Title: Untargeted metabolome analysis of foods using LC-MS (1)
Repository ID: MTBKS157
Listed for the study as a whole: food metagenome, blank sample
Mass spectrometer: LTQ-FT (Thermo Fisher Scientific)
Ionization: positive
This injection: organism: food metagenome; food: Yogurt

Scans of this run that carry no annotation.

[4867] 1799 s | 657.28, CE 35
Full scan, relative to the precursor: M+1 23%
strong (>30%): 424.2818 524.3861 648.2722
medium (5-30%): 359.2985 371.1876 442.1172 472.3143 506.3314 522.1826 523.3676 525.4463 540.1606 541.3725 559.2974 605.4579 622.3757 638.5797 639.3929 640.3327 648.9804
weak (<5%): 340.1915 411.1578 473.2906 496.3169 512.3268 604.6585

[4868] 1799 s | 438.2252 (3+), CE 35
strong (>30%): 426.5753
medium (5-30%): 420.7869 574.9915 583.9951
weak (<5%): 383.6892 407.3279 533.3868

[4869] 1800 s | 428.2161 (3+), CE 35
strong (>30%): 380.2114 416.5934 485.3650 533.8669
medium (5-30%): 269.1523 296.2050 308.6908 314.2174 356.2588 378.7534 410.5894 422.3739 471.4640 489.7951 490.4828 498.8270 506.3454 567.3219 631.3719
weak (<5%): 252.1749 302.2745 324.8142 371.7809 388.4143 397.1861 434.8474 545.3898 573.5069 684.5109

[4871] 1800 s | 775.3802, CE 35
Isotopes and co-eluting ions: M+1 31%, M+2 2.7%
strong (>30%): 542.3018 559.2686 560.3232 569.2701 587.2330 640.3334 658.3367 759.3857
medium (5-30%): 470.2387 488.2081 523.2473 524.2532 541.3702 543.3079 551.2002 561.3007 562.3190 622.2828 741.4376 758.6151
weak (<5%): 345.2152 399.1396 453.1465 491.2546 514.2410 532.3794 630.3481

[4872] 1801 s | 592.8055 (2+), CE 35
strong (>30%): 494.3535 583.9030 584.5078 691.3939
medium (5-30%): 248.0955 476.2570 495.4222 511.0054 519.9288 575.6075 673.3918 692.4986 738.5022 809.5440 810.5904 828.4341 937.5854 938.5623 1038.5264 1039.5461
weak (<5%): 339.3258 357.3787 358.2667 376.1655 447.0952 528.7018 535.6245 545.3524 674.5242 739.5750 829.5698 941.6468 1020.6137 1021.6964

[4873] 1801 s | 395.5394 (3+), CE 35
strong (>30%): 383.8999
medium (5-30%): 378.2551 469.4000 489.3806 510.9650 519.8755
weak (<5%): 337.1973 494.4032

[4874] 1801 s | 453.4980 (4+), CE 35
strong (>30%): 424.0323 437.3284 438.2432 531.2299 532.6053 537.2213 555.0186 561.0239 640.6608
medium (5-30%): 203.0871 217.1467 417.1613 419.7835 441.7894 444.8690 478.9369 493.5799 494.7771 499.5899 516.7438 523.3438 526.9988 540.1522 564.7599 571.0250 697.1454 732.4603 733.1653
weak (<5%): 395.9674 412.1149 460.0226 631.6398 641.6183 717.6133 739.8428 748.6649

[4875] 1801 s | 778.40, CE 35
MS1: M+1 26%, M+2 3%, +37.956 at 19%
strong (>30%): 569.2971 587.2700 640.3018 658.3112 759.3684 760.4047
medium (5-30%): 470.1236 542.3669 543.2648 551.2717 552.4271 560.4196 561.3746 570.3429 588.3676 622.3017 623.3533 641.3035 659.2968 741.3179
weak (<5%): 488.2342 541.4062 559.2319 607.2151

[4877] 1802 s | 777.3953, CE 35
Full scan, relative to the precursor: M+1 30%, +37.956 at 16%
strong (>30%): 560.3723 569.3402 587.2485 640.2779 658.2696 759.4642
medium (5-30%): 470.1755 488.1296 524.2665 541.3332 542.2951 543.3578 551.2892 559.3083 561.3231 562.2566 622.3069 741.4357 758.4075
weak (<5%): 452.1418 532.2916

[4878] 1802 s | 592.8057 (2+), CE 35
strong (>30%): 494.3419 584.2447 691.4669
medium (5-30%): 357.2745 476.3231 495.3655 511.1458 519.8574 535.5922 545.4186 575.2915 576.0616 673.4495 692.4305 738.5917 809.5747 810.5131 828.5406 937.5900 938.7612 1038.6090 1039.6986
weak (<5%): 248.1228 339.3483 358.2099 466.3788 477.4667 520.4817 566.9820 674.3599 920.2578 941.5066 942.7208

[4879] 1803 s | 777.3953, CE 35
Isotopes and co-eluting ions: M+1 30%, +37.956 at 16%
strong (>30%): 569.2625 587.2719 640.2817 658.2576 759.3702 760.3743
medium (5-30%): 470.1922 543.3372 551.1793 552.2680 559.3243 560.4152 561.3704 570.3250 588.3121 622.3782 623.3408 641.3410 659.3239 741.2894
weak (<5%): 399.2119 471.2156 488.3407 541.3215 542.2328

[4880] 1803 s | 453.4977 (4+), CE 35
strong (>30%): 424.0644 437.3147 438.2428 493.6811 531.2952 532.4623 555.0015 560.9875 640.6957
medium (5-30%): 217.1498 316.1915 417.1438 441.7996 444.8352 478.8626 499.6209 516.6288 523.2759 526.8407 533.1437 537.2424 540.3201 564.7543 571.0262 697.1951 732.7151 748.7022
weak (<5%): 202.9591 445.5316 494.9511 540.9870 555.9765 632.0233 688.9875 698.0107 739.5687

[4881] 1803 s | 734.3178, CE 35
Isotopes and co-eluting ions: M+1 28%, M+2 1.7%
strong (>30%): 570.2908 588.2422
medium (5-30%): 346.2203 358.2310 457.2119 475.2247 504.2736 552.2490 560.3320 698.3532 716.3306
weak (<5%): 412.2278 441.2366 542.1843 699.3200

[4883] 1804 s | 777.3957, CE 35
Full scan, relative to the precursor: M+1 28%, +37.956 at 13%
strong (>30%): 569.3369 587.2857 640.3158 658.3162 759.5388
medium (5-30%): 470.1573 488.1766 541.2979 542.2952 543.3400 551.3331 559.5021 560.3426 622.3671 741.3929 758.8630
weak (<5%): 399.2531 440.3934 524.2119 534.0673 561.3002 562.3604 607.2181 723.4139

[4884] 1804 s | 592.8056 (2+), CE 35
strong (>30%): 494.3709 584.1396 691.3744
medium (5-30%): 495.4128 510.9068 519.9129 575.4254 576.0740 584.9882 673.4449 692.3671 738.5627 809.4634 810.4822 828.5273 937.5527 938.6000 1020.6688 1038.5732 1039.6493
weak (<5%): 248.1654 339.3025 429.3496 447.1909 469.5498 476.3411 477.4454 527.0387 535.4924 545.2332 574.8150 674.3338 829.6165 920.2686 941.5977

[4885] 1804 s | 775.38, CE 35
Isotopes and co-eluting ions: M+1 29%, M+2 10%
strong (>30%): 541.2673 559.2723
medium (5-30%): 490.2725 513.2536 523.2817 531.3737 561.3719 757.4363
weak (<5%): 345.2609

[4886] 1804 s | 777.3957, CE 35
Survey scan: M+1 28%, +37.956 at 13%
strong (>30%): 569.2579 587.2618 588.3107 640.2985 658.3361 759.4053 760.4465
medium (5-30%): 470.1280 551.3323 552.2480 559.3102 561.4371 570.3367 622.3296 623.3610 641.2985 659.2930 741.3627
weak (<5%): 488.1378 542.2992 543.3514 560.3256 742.2992

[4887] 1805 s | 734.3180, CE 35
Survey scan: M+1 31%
strong (>30%): 570.2834 588.3593
medium (5-30%): 346.1849 358.2271 457.1953 475.3167 504.2544 552.2280 560.3515 698.4495 716.3199
weak (<5%): 534.3240 542.1904 699.3950

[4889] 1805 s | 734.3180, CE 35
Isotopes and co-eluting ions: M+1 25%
strong (>30%): 570.2733 588.2668
medium (5-30%): 346.1965 358.2026 457.1804 475.2315 504.3235 552.3761 560.3832 716.3845
weak (<5%): 260.2822 441.1587 534.2818 542.0831 698.3810 699.1833

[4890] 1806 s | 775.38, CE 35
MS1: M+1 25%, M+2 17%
strong (>30%): 541.2540 559.3397
medium (5-30%): 523.2827 531.3010 561.2239 757.3830
weak (<5%): 470.1124 490.2835 513.2161

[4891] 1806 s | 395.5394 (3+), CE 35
strong (>30%): 384.0526
medium (5-30%): 378.3760 520.0478
weak (<5%): 337.2363 469.3644 489.3409 511.0249

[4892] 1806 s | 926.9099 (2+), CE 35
strong (>30%): 905.6423 1620.4792 1835.2125 1838.4095 1853.9847
medium (5-30%): 274.3241 533.2552 634.5843 681.4028 765.0999 772.2315 781.2084 788.5797 818.5428 828.7822 842.5453 845.7850 908.2324 1027.3073 1070.0640 1108.3779 1205.9998 1270.4414 1399.7389 1561.3212 1683.1156 1766.0760 1794.6266 1803.5612 1815.9672 1830.4153 1837.4065 1844.5354 1848.1361
weak (<5%): 710.3951 1723.4110

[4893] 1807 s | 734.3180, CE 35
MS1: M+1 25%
strong (>30%): 570.3900 571.3366 588.2120 589.2875
medium (5-30%): 346.2717 358.0886 359.1336 457.1611 458.1949 475.1230 476.3068 504.2784 552.3536 553.3855 561.2420 699.4152 716.4666 717.5248
weak (<5%): 260.2230 328.0986 347.1503 438.2449 505.3479 535.3411 542.2503 560.4438

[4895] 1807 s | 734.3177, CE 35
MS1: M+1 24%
strong (>30%): 570.2435 588.2643 589.3386
medium (5-30%): 346.1667 358.2020 457.1167 475.1934 504.2568 552.2740 553.2874 560.3442 571.3337 716.3516 717.3533
weak (<5%): 441.2803 458.1407 476.2883 534.3532 542.2104 698.3163 699.3503

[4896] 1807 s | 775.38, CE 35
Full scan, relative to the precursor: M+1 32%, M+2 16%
strong (>30%): 541.2833 559.2922
medium (5-30%): 523.2936 531.2073 561.2552 757.4554
weak (<5%): 345.2679 490.2691 513.2495

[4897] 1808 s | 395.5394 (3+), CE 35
strong (>30%): 384.0204
medium (5-30%): 378.3106 489.5319 511.0608 519.8065
weak (<5%): 337.3773 346.8429 374.5792 469.3422 494.3450 520.4349

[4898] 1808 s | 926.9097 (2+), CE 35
strong (>30%): 768.1271 781.3047 854.4065 872.8104 905.3232 1013.8940 1166.6758 1399.7167 1719.9762 1800.7538 1837.9114
medium (5-30%): 292.4731 495.2639 554.5552 583.3067 734.3791 789.9857 818.1900 896.4609 948.1694 1002.0656 1034.3773 1072.4264 1189.3123 1279.7404 1602.7809 1621.2532 1694.4597 1771.6785 1788.1311 1790.0276 1796.3839 1798.3024 1810.8997 1841.3878 1853.7130

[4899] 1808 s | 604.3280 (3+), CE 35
strong (>30%): 748.7141 798.2305
medium (5-30%): 499.6290 537.2247 565.0789 583.9646 640.5692 689.2578 799.2736 805.3572 840.8508
weak (<5%): 217.1256 555.6429 697.5336 739.7746 749.5494 784.2437 789.6935 855.6770

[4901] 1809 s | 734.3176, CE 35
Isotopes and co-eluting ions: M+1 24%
strong (>30%): 570.2569 571.3201 588.2706 589.2608
medium (5-30%): 346.1966 358.0702 359.1741 457.0782 458.2025 475.1759 476.3115 504.3120 552.3008 553.3069 560.3093 561.2746 699.2885 716.3677 717.3030
weak (<5%): 441.2219 505.3605 534.5920 542.2156 543.2555 698.3079

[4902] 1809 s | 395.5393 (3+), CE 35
strong (>30%): 384.0368
medium (5-30%): 378.2861 469.4668 520.0742
weak (<5%): 337.2776 346.7523 489.3229 494.3850 511.0268

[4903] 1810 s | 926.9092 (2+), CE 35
strong (>30%): 865.4267 890.7348 905.5766 908.8500 1005.2964 1070.7240 1108.5587 1399.2397 1798.7157 1846.9789
medium (5-30%): 274.3800 291.9503 334.0827 700.4319 772.7886 810.0400 828.1719 883.4649 896.7797 904.4415 910.3732 948.1288 979.5698 1054.3002 1164.9155 1234.8392 1244.0530 1307.9725 1399.9839 1562.0081 1768.4225 1770.2145 1774.8990 1799.6677 1805.3729 1826.2141

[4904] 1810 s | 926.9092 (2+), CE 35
strong (>30%): 700.2089 781.1887 905.4380 1108.5773 1399.4481 1561.4604
medium (5-30%): 273.9973 292.0855 554.8044 635.5839 657.0728 713.7118 772.3060 788.4859 845.7570 868.2308 948.3443 1067.4561 1107.9353 1270.4608 1826.3395
weak (<5%): 495.2273 722.7676 832.8389 1282.5602 1815.2006

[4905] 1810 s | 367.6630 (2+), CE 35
strong (>30%): 358.8080 570.2405 588.3340
medium (5-30%): 130.0320 146.9742 260.0885 358.1626 457.2506 475.2383 552.2756 560.3000
weak (<5%): 231.0935 294.6524 504.3221

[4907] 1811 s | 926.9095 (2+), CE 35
strong (>30%): 635.6544 700.1415 781.1966 905.4865 1108.4155 1270.4012 1399.5033 1561.4969
medium (5-30%): 274.2358 292.1930 454.0182 494.9442 554.7194 627.0014 657.1676 713.7814 722.7620 772.5546 785.9077 787.3298 832.7217 868.2128 904.8192 948.2265 1444.4969
weak (<5%): 545.8123 617.5918 720.6822 788.6468 845.7802 991.7676 1079.4431 1196.6804 1282.4293 1373.5240

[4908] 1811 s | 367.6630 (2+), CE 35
strong (>30%): 358.7566 570.2664 588.2615
medium (5-30%): 130.0330 146.9480 260.1447 475.2492 560.2507
weak (<5%): 231.1126 294.5650 358.0815 457.1010 504.3135 552.3198 605.3523

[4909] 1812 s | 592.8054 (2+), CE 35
strong (>30%): 494.3719 584.1792 691.4012 692.4176
medium (5-30%): 248.1262 476.4013 495.3663 496.4266 511.0046 520.0761 575.5770 584.9062 585.5253 673.3842 693.4065 738.5241 809.5078 810.5914 828.5208 937.6030 938.6547 1038.5980 1039.5880
weak (<5%): 339.1826 357.2817 429.3405 535.3808 576.6266 674.3334 739.6904 829.4551 941.3928

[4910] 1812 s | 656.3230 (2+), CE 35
strong (>30%): 524.3571
medium (5-30%): 411.2339 472.3024 506.3928 569.3868 605.3708 638.5114 639.3401 648.1882 691.4504
weak (<5%): 227.1251 340.1646 496.4185

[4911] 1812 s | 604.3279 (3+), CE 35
strong (>30%): 748.7194 798.2452
medium (5-30%): 499.5397 537.2144 555.5579 564.9161 583.9262 640.7292 688.9669 739.7882 805.2114
weak (<5%): 217.1377 316.1730 689.6078 717.7796 741.6320 789.4451 841.1802

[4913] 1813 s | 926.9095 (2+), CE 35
strong (>30%): 700.3447 781.2391 905.4164 1108.5256 1270.5560 1399.4288 1561.5990
medium (5-30%): 291.8326 366.0556 495.2950 554.7831 635.7623 657.2229 722.9729 748.4898 772.3766 782.2234 786.4404 787.4177 845.8347 868.4727 948.2856 991.3315
weak (<5%): 274.2876 453.6155 624.0253 788.5850 854.7348 859.5829 1067.2991 1196.7012 1400.2874 1543.9762 1797.2770

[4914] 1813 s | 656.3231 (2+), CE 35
strong (>30%): 524.3172
medium (5-30%): 340.1828 411.3345 455.1747 472.3777 496.4505 506.2803 605.4022 638.3155 638.9942 639.5997 648.1640 691.4575
weak (<5%): 569.3382 621.1639
